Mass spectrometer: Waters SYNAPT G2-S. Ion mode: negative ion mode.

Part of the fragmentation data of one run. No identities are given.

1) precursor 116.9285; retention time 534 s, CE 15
Product m/z intensity
-----------------------
50.968      27
57.061      18
99.925      100
100.127     10
100.926     55
101.922     25
110.046     12
116.930     8

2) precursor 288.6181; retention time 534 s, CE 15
Product m/z intensity
-----------------------
80.889      100
96.961      63
100.934     78
156.868     92
159.896     80
172.062     68
232.835     60
262.092     60
276.800     64

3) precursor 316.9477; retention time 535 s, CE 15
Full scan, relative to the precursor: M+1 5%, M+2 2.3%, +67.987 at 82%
Product m/z intensity
-----------------------
62.000      47
99.926      55
107.047     39
122.078     83
136.894     39
171.932     100
182.896     50
230.837     47
233.836     53
241.040     44

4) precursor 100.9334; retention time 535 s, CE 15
Product m/z intensity
-----------------------
99.927      100

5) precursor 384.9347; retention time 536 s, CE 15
Product m/z intensity
-----------------------
112.985     25
116.928     39
129.934     36
144.061     36
152.020     93
153.130     100
153.875     32
180.880     33
183.015     46
206.076     56
216.989     41

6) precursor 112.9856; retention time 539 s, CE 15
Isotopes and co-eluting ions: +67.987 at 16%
Product m/z intensity
-----------------------
79.229      12
95.329      21
99.925      100

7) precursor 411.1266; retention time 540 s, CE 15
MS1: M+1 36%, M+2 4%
Product m/z intensity
-----------------------
62.994      100
99.923      19
112.986     21
117.929     19
121.026     28
138.911     35
144.909     23
146.936     34
146.942     60
174.066     53
206.895     63
236.857     28
239.102     21
267.139     28
293.153     49
300.808     22
306.999     77
309.188     49
369.107     54
393.115     19
394.116     24
411.124     23

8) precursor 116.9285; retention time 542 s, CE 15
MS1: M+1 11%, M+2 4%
Product m/z intensity
-----------------------
57.082      16
61.963      14
67.048      10
80.048      20
99.925      100
100.108     10
100.926     10
101.924     9
106.004     27
116.929     76

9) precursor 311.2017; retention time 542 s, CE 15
Product m/z intensity
-----------------------
93.034      27
98.956      10
101.925     12
128.909     17
132.041     21
149.098     71
159.891     19
178.052     10
183.013     100
184.013     25
184.021     10
185.008     13
188.177     14
197.027     9
198.034     29
199.027     17
200.031     11
202.859     14
223.853     13
269.211     9
283.088     11
311.199     23

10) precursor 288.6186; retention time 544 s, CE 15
Product m/z intensity
-----------------------
96.962      58
107.051     100
156.870     27
159.055     47
176.859     37
181.899     23
215.019     45
242.220     23
247.038     75
259.105     32

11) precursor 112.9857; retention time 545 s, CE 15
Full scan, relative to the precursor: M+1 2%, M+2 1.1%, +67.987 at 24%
Product m/z intensity
-----------------------
55.995      57
66.933      13
80.947      14
97.081      42
99.926      100
102.960     26
105.976     14

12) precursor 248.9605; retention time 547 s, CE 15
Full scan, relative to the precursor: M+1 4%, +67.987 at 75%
Product m/z intensity
-----------------------
116.927     85
159.896     76
209.977     100
242.806     54
246.775     28

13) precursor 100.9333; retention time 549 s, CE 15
Product m/z intensity
-----------------------
99.926      36
100.040     100
100.933     29

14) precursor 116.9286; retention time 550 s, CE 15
Product m/z intensity
-----------------------
89.038      16
96.916      19
99.926      100
100.925     29
100.929     21
105.974     18
116.927     33

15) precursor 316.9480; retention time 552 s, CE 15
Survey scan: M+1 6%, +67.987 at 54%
Product m/z intensity
-----------------------
116.931     52
128.928     52
137.057     45
174.069     58
176.924     73
197.859     85
274.109     100

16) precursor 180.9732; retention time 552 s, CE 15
Product m/z intensity
-----------------------
64.763      100
99.926      42
113.707     40
147.044     50

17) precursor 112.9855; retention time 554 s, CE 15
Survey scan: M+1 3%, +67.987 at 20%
Product m/z intensity
-----------------------
53.081      27
66.923      13
83.043      13
88.072      50
94.005      31
99.926      100
100.065     15
100.116     31
102.994     27
108.852     28

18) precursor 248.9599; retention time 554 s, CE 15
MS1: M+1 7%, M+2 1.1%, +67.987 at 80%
Product m/z intensity
-----------------------
110.957     84
183.827     100
234.829     90

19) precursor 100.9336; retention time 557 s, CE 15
Product m/z intensity
-----------------------
89.815      100

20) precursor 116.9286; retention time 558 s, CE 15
Product m/z intensity
-----------------------
53.997      14
63.933      6
70.926      7
82.082      8
99.102      8
99.925      100
100.936     28
108.884     13
116.928     12
116.932     24

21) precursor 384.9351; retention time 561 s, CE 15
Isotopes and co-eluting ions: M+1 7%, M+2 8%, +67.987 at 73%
Product m/z intensity
-----------------------
112.985     100
120.088     38
138.893     55
142.078     45
143.935     40
168.871     34
181.053     30
203.034     53
206.896     47
250.842     32
253.092     32
272.882     62
326.146     57
340.172     43
360.933     62

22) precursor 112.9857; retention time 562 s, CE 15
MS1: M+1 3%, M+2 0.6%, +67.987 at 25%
Product m/z intensity
-----------------------
53.037      11
61.054      12
75.091      44
75.873      35
93.081      20
99.922      15
99.926      100
102.066     13
107.901     13

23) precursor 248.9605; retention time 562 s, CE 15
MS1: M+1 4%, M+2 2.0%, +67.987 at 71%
Product m/z intensity
-----------------------
73.065      67
117.970     100
164.075     100
215.823     78
221.155     96

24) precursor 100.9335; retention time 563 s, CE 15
Product m/z intensity
-----------------------
51.934      100

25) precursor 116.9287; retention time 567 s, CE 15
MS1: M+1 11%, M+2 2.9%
Product m/z intensity
-----------------------
63.066      21
65.075      16
76.989      29
84.914      10
89.861      12
99.927      100
100.926     56
101.923     16
102.992     21
104.910     12
116.928     76

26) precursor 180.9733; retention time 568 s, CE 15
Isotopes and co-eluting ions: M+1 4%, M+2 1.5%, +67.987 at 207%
Product m/z intensity
-----------------------
55.710      94
143.895     100

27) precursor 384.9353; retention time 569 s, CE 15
Product m/z intensity
-----------------------
100.932     41
112.985     58
116.927     82
116.933     44
124.015     50
136.916     40
138.909     53
138.914     70
178.130     92
194.939     40
199.854     83
221.866     38
234.160     50
236.010     44
269.084     46
274.791     71
296.179     100
298.845     48
314.078     38
321.957     38
339.200     47
340.227     52

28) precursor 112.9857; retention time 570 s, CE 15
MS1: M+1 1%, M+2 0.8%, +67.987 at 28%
Product m/z intensity
-----------------------
50.896      15
61.011      7
75.968      10
78.995      6
97.931      18
99.925      100

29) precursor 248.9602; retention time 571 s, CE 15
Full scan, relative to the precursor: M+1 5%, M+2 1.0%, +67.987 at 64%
Product m/z intensity
-----------------------
76.972      24
99.927      46
116.928     78
122.019     49
161.892     48
194.058     33
232.832     100
234.117     33

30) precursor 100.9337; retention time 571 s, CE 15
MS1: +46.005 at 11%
Product m/z intensity
-----------------------
54.908      100
74.302      53

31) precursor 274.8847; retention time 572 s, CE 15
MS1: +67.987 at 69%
Product m/z intensity
-----------------------
128.012     62
138.911     98
139.915     38
140.910     48
160.892     38
173.061     45
175.052     100
179.998     92
189.972     67
191.971     50
199.850     60
216.836     75

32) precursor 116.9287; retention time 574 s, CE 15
Product m/z intensity
-----------------------
68.084      8
78.888      10
82.914      8
86.912      15
91.119      14
92.872      28
99.925      92
99.928      23
99.988      16
100.925     12
109.012     9
111.090     22
116.930     100

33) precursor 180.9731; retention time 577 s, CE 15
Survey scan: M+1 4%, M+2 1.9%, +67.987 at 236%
Product m/z intensity
-----------------------
95.050      100
119.050     55
168.180     42
170.057     28

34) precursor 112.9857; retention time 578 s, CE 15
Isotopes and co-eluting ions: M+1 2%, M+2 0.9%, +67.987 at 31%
Product m/z intensity
-----------------------
53.942      18
58.004      18
64.957      6
79.003      6
83.046      9
95.130      6
98.930      8
99.926      100
104.059     10

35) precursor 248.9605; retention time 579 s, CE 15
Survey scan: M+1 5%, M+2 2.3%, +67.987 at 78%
Product m/z intensity
-----------------------
69.080      69
101.037     40
148.900     100
150.032     55
200.086     52

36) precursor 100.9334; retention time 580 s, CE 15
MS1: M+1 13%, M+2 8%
Product m/z intensity
-----------------------
99.926      100
100.933     34

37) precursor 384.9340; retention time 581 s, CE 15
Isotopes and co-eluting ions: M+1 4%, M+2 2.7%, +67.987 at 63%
Product m/z intensity
-----------------------
99.928      51
112.037     39
112.985     65
136.895     71
138.909     83
162.906     38
199.853     33
200.849     49
206.897     97
223.954     54
234.984     44
236.838     57
239.075     43
242.221     61
251.140     46
274.790     36
274.884     100
284.999     41
303.111     39
313.277     52
339.197     79
341.118     34

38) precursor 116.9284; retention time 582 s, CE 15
Product m/z intensity
-----------------------
51.961      7
72.017      9
76.884      26
79.939      9
89.952      15
99.925      100
99.928      27
100.112     15
100.923     22
116.928     80

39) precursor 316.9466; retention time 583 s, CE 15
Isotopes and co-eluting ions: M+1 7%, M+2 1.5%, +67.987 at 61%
Product m/z intensity
-----------------------
92.904      16
92.920      22
99.926      21
112.987     11
116.927     100
163.197     10
225.077     9
232.991     12
233.153     11
234.846     12
258.835     12
272.792     11
275.154     21
298.799     9

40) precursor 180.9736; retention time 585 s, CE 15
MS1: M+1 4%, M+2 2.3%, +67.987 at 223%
Product m/z intensity
-----------------------
98.065      100
99.927      44
116.930     42
174.970     53

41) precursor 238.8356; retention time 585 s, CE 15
Product m/z intensity
-----------------------
84.939      14
115.920     100
116.920     49
118.929     15
119.051     19
132.904     23
136.936     35
148.901     50
149.048     18
151.840     14
167.020     14
207.038     16
212.101     41
225.149     32
238.833     19

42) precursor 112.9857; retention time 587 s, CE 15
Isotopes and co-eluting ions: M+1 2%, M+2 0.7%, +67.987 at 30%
Product m/z intensity
-----------------------
52.932      25
62.929      38
65.911      31
84.058      28
97.933      44
99.926      100
109.965     62

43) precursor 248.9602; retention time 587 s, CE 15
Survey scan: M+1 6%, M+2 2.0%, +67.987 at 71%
Product m/z intensity
-----------------------
74.899      38
143.895     25
149.024     38
169.064     43
183.960     25
189.129     100
193.956     54
203.107     30
204.959     31
207.933     23
220.947     39
234.941     33

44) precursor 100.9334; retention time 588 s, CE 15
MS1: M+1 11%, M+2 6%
Product m/z intensity
-----------------------
83.931      38
84.930      100
100.932     76

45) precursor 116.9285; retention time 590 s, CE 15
Product m/z intensity
-----------------------
50.022      6
61.953      9
85.879      11
88.873      5
89.911      6
99.926      100
100.926     6
101.929     5
112.968     5
116.927     17

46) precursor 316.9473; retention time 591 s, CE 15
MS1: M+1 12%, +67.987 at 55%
Product m/z intensity
-----------------------
69.042      51
92.906      17
96.959      17
99.926      30
112.983     35
114.936     33
116.930     100
131.060     25
138.889     51
227.881     27
228.878     58
232.834     25
247.034     18

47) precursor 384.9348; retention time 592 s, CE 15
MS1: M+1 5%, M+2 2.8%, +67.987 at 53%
Product m/z intensity
-----------------------
100.934     38
107.051     29
112.986     51
136.908     23
136.914     19
183.009     26
193.005     36
198.068     25
199.850     31
206.898     100
235.905     21
237.111     24
270.050     29
272.787     36
272.799     23
296.091     41
319.230     19
326.805     46

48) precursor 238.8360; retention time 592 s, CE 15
Product m/z intensity
-----------------------
99.925      22
100.927     28
115.920     100
116.925     23
133.904     39
215.056     48
238.834     100

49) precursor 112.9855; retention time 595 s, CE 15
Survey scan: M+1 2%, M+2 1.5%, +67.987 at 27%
Product m/z intensity
-----------------------
54.015      28
65.958      21
73.039      24
92.935      34
99.925      100
103.133     23
103.142     41
104.860     20

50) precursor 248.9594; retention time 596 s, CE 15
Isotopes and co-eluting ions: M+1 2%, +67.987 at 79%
Product m/z intensity
-----------------------
59.698      56
62.754      59
81.722      52
99.924      100
99.933      96
123.011     81

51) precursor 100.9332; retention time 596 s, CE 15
Product m/z intensity
-----------------------
79.348      23
95.720      23
100.934     100

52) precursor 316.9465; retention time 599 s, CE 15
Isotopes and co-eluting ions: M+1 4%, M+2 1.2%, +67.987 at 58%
Product m/z intensity
-----------------------
65.013      42
112.982     17
112.986     84
115.921     89
116.929     87
151.042     40
298.802     100

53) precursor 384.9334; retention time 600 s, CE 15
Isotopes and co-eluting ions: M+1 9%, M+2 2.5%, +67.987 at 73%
Product m/z intensity
-----------------------
112.985     31
116.927     40
117.928     33
135.078     43
138.894     29
138.909     100
157.929     34
177.042     62
181.048     34
199.884     52
251.136     47
255.238     45
299.811     50
316.814     31
322.314     45

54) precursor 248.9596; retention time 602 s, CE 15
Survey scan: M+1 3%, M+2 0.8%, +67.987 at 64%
Product m/z intensity
-----------------------
62.066      40
93.013      34
97.060      21
109.986     13
114.038     50
116.928     18
130.092     17
134.892     16
144.041     58
164.815     100
204.969     37
206.919     39
214.800     28
229.003     34
242.776     28

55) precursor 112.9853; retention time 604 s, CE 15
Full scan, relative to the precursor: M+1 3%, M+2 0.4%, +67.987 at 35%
Product m/z intensity
-----------------------
88.961      48
99.926      100
100.005     80
100.167     77

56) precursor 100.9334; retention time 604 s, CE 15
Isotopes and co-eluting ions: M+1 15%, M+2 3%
Product m/z intensity
-----------------------
83.933      46
100.935     100

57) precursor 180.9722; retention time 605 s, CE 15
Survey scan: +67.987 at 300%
Product m/z intensity
-----------------------
116.928     91
166.865     100

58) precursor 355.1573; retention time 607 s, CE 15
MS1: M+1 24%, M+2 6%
Product m/z intensity
-----------------------
84.938      7
85.939      3
99.926      17
100.933     10
116.928     97
117.929     8
118.927     3
225.223     5
291.143     3
293.157     11
294.162     3
311.167     27
312.171     8
337.146     4
355.157     100

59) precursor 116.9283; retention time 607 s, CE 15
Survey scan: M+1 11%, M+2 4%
Product m/z intensity
-----------------------
99.926      100
100.020     10
100.925     12
101.925     29
116.925     11
116.929     31

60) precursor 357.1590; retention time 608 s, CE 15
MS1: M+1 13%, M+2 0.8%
Product m/z intensity
-----------------------
84.938      26
101.923     17
115.921     14
116.928     87
117.928     62
118.927     31
138.910     51
206.898     39
226.228     33
263.117     19
269.209     11
274.885     15
285.172     14
294.161     12
295.162     26
295.178     26
308.141     15
312.170     68
313.168     17
313.177     15
338.150     14
357.159     100

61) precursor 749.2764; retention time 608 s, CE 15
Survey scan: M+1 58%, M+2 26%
Product m/z intensity
-----------------------
160.914     19
194.874     26
222.008     32
238.833     24
266.706     21
266.857     32
282.909     25
297.959     24
301.152     29
316.782     25
332.042     30
355.155     100
355.186     22
392.889     22
516.973     22
545.461     22
552.763     21
561.336     20
579.800     21
584.616     39
617.724     27
703.662     37

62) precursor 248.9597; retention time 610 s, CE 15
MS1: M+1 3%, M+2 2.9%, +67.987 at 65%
Product m/z intensity
-----------------------
59.008      35
70.912      41
113.925     52
119.916     30
128.100     96
136.926     54
144.169     46
165.902     34
184.034     38
193.145     43
195.117     36
199.036     30
202.869     41
203.074     30
203.953     55
208.089     38
210.264     38
215.152     59
220.145     38
224.917     100
237.821     45
240.074     46

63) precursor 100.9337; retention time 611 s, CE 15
Product m/z intensity
-----------------------
83.931      100
100.935     77
